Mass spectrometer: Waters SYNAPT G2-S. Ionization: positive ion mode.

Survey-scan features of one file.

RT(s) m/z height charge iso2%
841 162.102 8.5e2 - -
841 705.500 7.9e2 - -
841 154.133 7.1e2 - -
841 764.633 6.7e2 - -
841 857.641 6.6e2 - -
841 843.605 6.2e2 - -
841 696.570 5.9e2 - -
841 907.700 5.7e2 - -
841 855.614 5.7e2 - -
841 671.560 5.6e2 - -
841 602.518 5.0e2 - -
845 112.087 4.5e3 - -
845 163.097 2.2e3 - -
845 178.108 1.9e3 - -
845 773.563 1.3e3 - -
845 140.118 1.2e3 - -
845 111.078 1.0e3 - -
845 953.730 9.6e2 - -
845 792.628 8.1e2 - -
845 771.610 7.5e2 - -
845 663.448 7.2e2 - -
845 718.507 6.9e2 - -
845 853.592 6.7e2 - -
845 942.664 6.3e2 - -
845 107.060 6.0e2 - -
845 823.603 6.0e2 - -
845 784.553 5.6e2 - -
845 846.657 5.2e2 - -
845 570.416 5.1e2 - -
847 925.682 1.1e3 - -
847 684.199 1.1e3 - -
847 576.502 9.5e2 - -
847 924.679 9.1e2 - -
847 766.647 7.7e2 - -
847 899.672 6.6e2 - -
847 926.713 6.5e2 - -
847 985.711 6.4e2 - -
847 771.514 5.8e2 - -
847 720.540 5.7e2 - -
847 1006.674 5.6e2 - -
847 871.604 5.5e2 - -
847 243.134 5.4e2 - -
847 611.181 5.4e2 - -
847 916.664 5.3e2 - -
847 859.600 4.9e2 - -
847 230.139 4.8e2 - -
849 841.586 1.7e3 1 -
849 757.533 1.5e3 1 -
849 937.645 1.5e3 - -
849 903.714 8.9e2 1 -
849 704.561 8.3e2 - -
849 775.543 8.1e2 - -
849 929.685 6.8e2 - -
849 989.699 6.3e2 - -
849 928.684 5.9e2 - -
849 664.530 5.8e2 - -
849 947.654 5.5e2 - -
849 773.521 5.5e2 - -
849 605.473 4.7e2 - -
851 945.705 3.8e3 1 -
851 787.579 1.7e3 - -
851 839.575 1.7e3 1 -
851 789.561 1.2e3 1 49
851 607.467 9.9e2 - -
851 733.514 8.6e2 - -
851 869.631 8.4e2 - -
851 1023.687 8.2e2 - -
851 817.585 7.8e2 - -
851 507.400 7.8e2 - -
851 615.493 7.1e2 - -
851 684.499 6.2e2 - -
851 911.725 5.8e2 - -
853 688.595 9.3e3 1 20
853 659.496 7.2e3 1 24
853 745.534 2.6e3 1 -
853 719.529 2.5e3 - -
853 383.328 2.4e3 - -
853 717.504 1.5e3 - -
853 761.561 1.5e3 1 -
853 746.536 1.3e3 - -
853 721.543 1.3e3 - -
853 846.641 1.1e3 - -
853 708.555 9.8e2 - -
853 606.549 8.9e2 - -
853 958.677 8.2e2 - -
853 835.600 7.9e2 - -
853 816.579 7.6e2 - -
853 982.679 7.4e2 - -
853 733.534 7.1e2 - -
853 505.181 6.9e2 - -
853 1008.696 6.2e2 - -
853 457.269 6.2e2 - -
853 735.518 6.1e2 - -
853 783.606 6.0e2 - -
853 887.631 5.8e2 - -
853 670.554 5.5e2 - -
855 633.481 1.9e4 1 16
855 941.683 2.6e3 - -
855 771.548 1.7e3 1 -
855 691.494 1.2e3 - -
855 505.385 1.0e3 - -
855 785.567 1.0e3 - -
855 814.561 1.0e3 1 -
855 799.540 8.7e2 - -
855 920.688 8.5e2 - -
855 829.592 8.4e2 - -
855 610.179 8.3e2 - -
855 755.572 8.2e2 - -
855 970.712 7.5e2 - -
855 803.570 7.4e2 - -
855 979.656 7.4e2 - -
855 646.543 7.2e2 - -
855 453.355 5.6e2 - -
858 591.492 1.5e3 - -
858 182.189 1.2e3 - -
858 683.495 1.2e3 - -
858 869.613 8.2e2 - -
858 956.660 7.1e2 - -
858 809.563 6.4e2 - -
858 914.648 5.8e2 - -
858 959.665 5.6e2 - -
860 617.507 2.0e4 1 10
860 943.693 5.5e3 1 -
860 965.684 1.2e3 - -
860 773.581 9.1e2 - -
860 921.670 8.6e2 1 100
862 672.622 1.0e4 1 11
862 643.523 7.1e3 1 -
862 927.716 3.6e3 - -
862 923.678 1.6e3 - -
862 729.559 1.4e3 - -
864 917.677 3.8e3 1 -
864 813.557 2.4e3 - -
867 1100.036 1.2e4 - -
867 1100.270 6.3e3 - -
867 1191.372 5.1e3 3 -
867 1099.651 4.3e3 - -
867 1191.287 3.6e3 3 -
867 1021.107 3.1e3 - -
869 98.961 3.5e4 - -
869 139.987 2.0e4 - -
869 893.905 2.0e4 - -
869 894.030 1.8e4 - -
869 953.433 1.7e4 - -
869 953.366 1.7e4 - -
869 894.093 1.7e4 - -
869 1021.464 1.6e4 - -
869 1021.607 1.6e4 - -
869 1021.535 1.5e4 - -
869 953.300 1.5e4 3 -
869 841.440 1.4e4 - -
869 1021.321 1.4e4 - -
869 1021.391 1.3e4 - -
869 100.956 1.2e4 - -
869 953.232 1.2e4 3 -
869 953.700 1.1e4 - -
869 893.717 1.0e4 2 -
869 1100.114 1.0e4 - -
869 1099.881 9.8e3 - -
869 1099.960 8.5e3 - -
869 1021.820 8.2e3 - -
869 1021.248 8.2e3 2 -
869 1100.191 8.1e3 - -
869 953.765 7.8e3 - -
869 141.983 7.6e3 - -
869 1099.805 7.2e3 - -
869 1099.729 7.1e3 - -
869 1021.177 6.9e3 2 -
869 1191.788 6.8e3 - -
869 953.166 6.7e3 3 -
869 1191.454 6.6e3 - -
869 892.718 6.5e3 - -
869 1100.346 5.9e3 - -
869 894.279 5.8e3 - -
869 892.842 5.7e3 - -
869 892.779 5.7e3 - -
869 892.969 5.5e3 - -
869 840.380 5.5e3 - -
869 1021.893 4.7e3 - -
869 892.656 4.7e3 - -
869 952.161 4.4e3 - -
869 1021.961 4.1e3 - -
869 840.206 4.0e3 - -
869 840.617 3.6e3 - -
869 901.702 3.5e3 - -
869 952.432 3.4e3 - -
869 1100.425 3.2e3 - -
869 1191.204 3.2e3 3 -
869 793.585 3.2e3 - -
869 929.731 2.7e3 - -
869 953.101 2.7e3 - -
869 894.468 2.4e3 - -
872 840.442 6.8e3 - -
872 124.964 6.7e3 - -
872 893.658 6.0e3 2 -
872 894.343 5.3e3 - -
872 840.324 5.1e3 - -
872 894.404 3.4e3 - -
872 793.697 3.2e3 - -
872 896.283 3.0e3 - -
